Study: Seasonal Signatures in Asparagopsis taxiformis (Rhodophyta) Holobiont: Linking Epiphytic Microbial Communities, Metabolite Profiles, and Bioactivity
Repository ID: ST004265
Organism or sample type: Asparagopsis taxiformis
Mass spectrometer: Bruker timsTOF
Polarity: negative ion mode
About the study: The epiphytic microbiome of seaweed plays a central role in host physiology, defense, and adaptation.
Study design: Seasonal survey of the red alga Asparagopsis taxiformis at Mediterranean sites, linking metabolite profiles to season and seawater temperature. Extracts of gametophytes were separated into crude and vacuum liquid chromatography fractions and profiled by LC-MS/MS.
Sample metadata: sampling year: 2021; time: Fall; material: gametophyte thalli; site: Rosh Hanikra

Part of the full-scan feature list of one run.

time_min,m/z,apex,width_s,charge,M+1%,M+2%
8.80,341.2695,3.7e3,9,-,-,-
8.80,467.2321,3.3e3,88,-,-,-
8.80,680.6195,2.4e3,81,-,-,-
8.80,425.3632,1.5e3,17,-,-,-
8.83,623.4161,2.3e3,13,-,-,-
8.83,368.3173,2.3e3,9,-,-,-
8.83,414.3223,2.2e3,8,-,-,-
8.83,638.4361,2.1e3,10,-,-,-
8.83,114.9343,1.7e3,93,-,-,-
8.83,534.3808,1.6e3,17,-,-,-
8.86,403.2886,1.5e3,15,-,-,-
8.86,294.1796,1.3e3,20,-,-,-
8.89,677.3676,2.9e3,7,-,-,-
8.92,937.4179,2.6e3,19,1,61,-
8.92,655.4072,2.5e3,7,-,-,-
8.92,517.2915,1.2e3,24,-,-,-
8.95,295.2260,4.0e3,7,-,-,-
8.95,658.2772,3.8e3,21,-,-,-
8.95,345.0725,3.6e3,7,-,-,-
8.95,621.4050,3.4e3,7,-,-,-
8.95,455.3376,3.2e3,7,-,-,-
8.95,672.2931,3.1e3,22,-,-,-
8.95,635.4171,2.5e3,7,-,-,-
8.95,476.2762,1.9e3,32,-,-,-
8.95,496.2813,1.6e3,36,-,-,-
8.95,221.0676,1.5e3,21,-,-,-
8.95,419.1518,1.3e3,15,-,-,-
8.99,640.3022,2.2e3,39,-,-,-
9.02,411.1696,2.3e3,154,-,-,-
9.02,447.2383,1.3e3,40,-,-,-
9.05,620.2184,1.6e3,22,-,-,-
9.08,683.1367,3.6e3,55,-,-,-
9.08,935.4162,2.9e3,17,-,-,-
9.08,666.3020,1.9e3,32,-,-,-
9.08,425.1851,1.5e3,39,-,-,-
9.11,516.2882,3.9e3,37,-,-,-
9.11,947.3239,2.2e3,8,-,-,-
9.11,627.4045,2.1e3,8,-,-,-
9.14,363.2518,2.5e3,11,-,-,-
9.14,799.4648,2.3e3,7,-,-,-
9.14,681.1382,2.0e3,54,-,-,-
9.14,639.1463,1.7e3,44,-,-,-
9.14,702.3299,1.7e3,32,-,-,-
9.14,602.4103,1.3e3,7,-,-,-
9.17,587.4528,3.5e3,15,-,-,-
9.17,689.5201,3.2e3,11,-,-,-
9.17,596.1995,2.1e3,42,-,-,-
9.17,685.1348,2.0e3,52,-,-,-
9.17,547.4213,1.5e3,11,-,-,-
9.20,783.4756,1.8e3,24,-,-,-
9.20,633.1521,1.8e3,51,-,-,-
9.20,236.1060,1.2e3,13,-,-,-
9.20,681.6218,1.0e3,15,-,-,-
9.23,144.9646,1.3e3,11,-,-,-
9.30,823.5204,1.8e3,21,-,-,-
9.30,845.5034,1.4e3,15,-,-,-
9.33,801.4787,1.6e3,9,-,-,-
9.36,439.4155,1.9e3,11,-,-,-
9.36,559.2284,1.5e3,32,-,-,-
9.39,997.4194,4.1e3,9,-,-,-
9.39,864.5203,1.6e3,60,-,-,-
9.39,122.9694,1.4e3,21,-,-,-
9.42,630.4408,3.6e3,19,1,44,-
9.45,586.4513,2.8e3,17,-,-,-
9.45,317.2487,2.7e3,13,-,-,-
9.45,621.4420,2.5e3,9,-,-,-
9.45,600.4319,1.7e3,8,-,-,-
9.49,325.3115,2.4e3,119,-,-,-
9.49,598.4509,2.3e3,11,-,-,-
9.49,703.4572,2.2e3,49,-,-,-
9.49,607.4260,1.5e3,8,-,-,-
9.52,701.4447,2.2e3,21,-,-,-
9.52,804.5008,1.7e3,53,-,-,-
9.52,365.2189,1.2e3,9,-,-,-
9.55,646.4738,3.8e3,17,-,-,-
9.55,442.3901,3.3e3,13,-,-,-
9.55,297.2792,2.7e3,9,-,-,-
9.55,428.3747,2.1e3,11,-,-,-
9.55,652.2875,2.0e3,9,-,-,-
9.55,556.2686,1.5e3,49,-,-,-
9.58,720.2945,3.4e3,11,-,-,-
9.58,382.3713,2.3e3,19,-,-,-
9.61,644.4573,2.9e3,9,-,-,-
9.61,653.4283,2.7e3,30,-,-,-
9.64,645.4710,3.5e3,13,-,-,-
9.64,395.3166,3.2e3,9,-,-,-
9.64,634.4730,2.4e3,7,-,-,-
9.64,679.4524,1.6e3,19,-,-,-
9.67,614.4462,2.7e3,11,-,-,-
9.70,625.5597,3.3e3,11,-,-,-
9.70,602.4795,3.0e3,9,-,-,-
9.70,705.4716,2.8e3,11,-,-,-
9.70,845.5073,2.1e3,9,-,-,-
9.70,221.1547,2.1e3,185,-,-,-
9.70,813.7164,1.6e3,9,-,-,-
9.73,523.3937,3.1e3,109,-,-,-
9.73,637.4314,2.9e3,13,-,-,-
9.77,381.3734,2.7e3,20,-,-,-
9.80,631.4612,3.4e3,11,-,-,-
9.80,614.4822,3.4e3,8,-,-,-
9.80,666.3026,3.3e3,18,1,34,-
9.80,481.3025,2.3e3,127,-,-,-
9.80,536.2946,2.2e3,17,-,-,-
9.80,435.2975,1.6e3,34,-,-,-
9.83,488.2572,3.6e3,11,-,-,-
9.83,345.0158,2.4e3,11,-,-,-
9.83,678.2789,1.9e3,11,-,-,-
9.86,612.2722,3.0e3,11,-,-,-
9.86,588.4377,2.5e3,13,-,-,-
9.86,305.0038,2.4e3,13,-,-,-
9.86,677.2814,1.7e3,11,-,-,-
9.86,563.2485,1.2e3,13,-,-,-
9.89,663.2314,3.4e3,30,-,-,-
9.89,648.2213,2.5e3,24,-,-,-
9.89,523.3473,1.9e3,7,-,-,-
9.89,236.1059,1.5e3,28,-,-,-
9.92,283.5553,3.7e3,7,-,-,-
9.92,661.2334,3.6e3,20,-,-,-
9.95,642.4772,2.7e3,15,-,-,-
9.95,601.4513,2.2e3,17,-,-,-
9.95,421.2811,1.4e3,75,-,-,-
9.98,443.3389,2.9e3,11,-,-,-
10.01,653.3741,1.9e3,9,-,-,-
10.04,682.5084,3.9e3,9,-,-,-
10.04,845.5438,2.3e3,8,-,-,-
10.07,768.4799,3.6e3,8,-,-,-
10.07,445.3674,3.4e3,8,-,-,-
10.07,406.2883,3.1e3,66,-,-,-
10.07,429.8293,2.5e3,9,-,-,-
10.07,897.5369,2.1e3,39,-,-,-
10.07,239.0606,2.0e3,11,-,-,-
10.11,408.8241,3.5e3,8,-,-,-
10.14,345.2812,2.5e3,15,-,-,-
10.14,442.2654,1.8e3,35,-,-,-
10.14,550.4473,1.7e3,8,-,-,-
10.14,883.5232,1.3e3,13,-,-,-
10.17,328.2867,3.6e3,9,-,-,-
10.17,439.3798,1.7e3,19,-,-,-
10.17,457.3714,1.6e3,13,-,-,-
10.17,702.5453,1.6e3,25,-,-,-
10.17,489.3841,1.5e3,11,-,-,-
10.20,453.3953,3.0e3,19,-,-,-
10.20,734.3089,2.2e3,9,-,-,-
10.20,626.2711,1.7e3,11,-,-,-
10.23,423.4208,2.4e3,75,-,-,-
10.23,397.3323,2.0e3,32,-,-,-
10.23,297.2439,1.5e3,36,-,-,-
10.26,771.5177,2.4e3,13,-,-,-
10.26,644.4905,2.4e3,17,-,-,-
10.26,645.5104,1.7e3,19,-,-,-
10.29,696.5231,3.8e3,8,-,-,-
10.29,236.1056,1.6e3,75,-,-,-
10.29,703.4576,1.4e3,34,-,-,-
10.29,171.1030,1.3e3,19,-,-,-
10.29,395.3534,1.3e3,9,-,-,-
10.33,597.3682,2.7e3,60,-,-,-
10.33,718.4761,1.6e3,26,-,-,-
10.33,378.2960,1.2e3,52,-,-,-
10.36,647.4570,3.9e3,11,-,-,-
10.36,509.4578,3.6e3,13,-,-,-
10.36,814.5230,3.0e3,17,-,-,-
10.36,629.4813,3.0e3,11,-,-,-
10.36,496.2822,2.6e3,21,-,-,-
10.36,679.2761,1.7e3,67,-,-,-
10.39,818.3080,3.6e3,30,1,44,-
10.39,476.2757,2.5e3,19,-,-,-
10.39,678.2777,2.0e3,9,-,-,-
10.39,677.2814,1.9e3,13,-,-,-
10.39,489.2600,1.3e3,26,-,-,-
10.39,629.2600,1.2e3,17,-,-,-
10.42,835.5592,3.1e3,21,1,53,-
10.42,867.5465,1.7e3,53,-,-,-
10.42,809.5379,1.6e3,21,-,-,-
10.42,569.2399,1.6e3,15,-,-,-
10.42,605.2171,1.4e3,21,-,-,-
10.45,931.4552,3.7e3,11,-,-,-
10.45,428.8404,3.3e3,11,2,63,-
10.45,807.5244,3.0e3,30,1,64,-
10.45,669.6187,1.5e3,19,-,-,-
10.45,609.5940,1.3e3,26,-,-,-
10.48,833.3648,3.7e3,9,-,-,-
10.48,739.4696,2.6e3,46,-,-,-
10.48,724.4557,2.5e3,91,-,-,-
10.48,526.3128,1.5e3,43,-,-,-
10.48,556.2687,1.4e3,13,-,-,-
10.48,681.4739,1.4e3,13,-,-,-
10.48,789.5716,1.3e3,17,-,-,-
10.52,214.8351,4.0e3,54,-,-,-
10.52,606.4867,2.2e3,15,-,-,-
10.52,595.4582,1.9e3,8,-,-,-
10.52,735.4819,1.8e3,13,-,-,-
10.52,271.2284,1.5e3,39,-,-,-
10.52,469.2871,1.4e3,36,-,-,-
10.52,916.6026,1.4e3,8,-,-,-
10.52,352.2048,1.4e3,43,-,-,-
10.52,277.1824,1.4e3,11,-,-,-
10.55,691.5783,3.5e3,84,-,-,-
10.55,392.3123,2.9e3,80,-,-,-
10.58,838.5389,2.6e3,22,-,-,-
10.58,611.3837,2.3e3,47,-,-,-
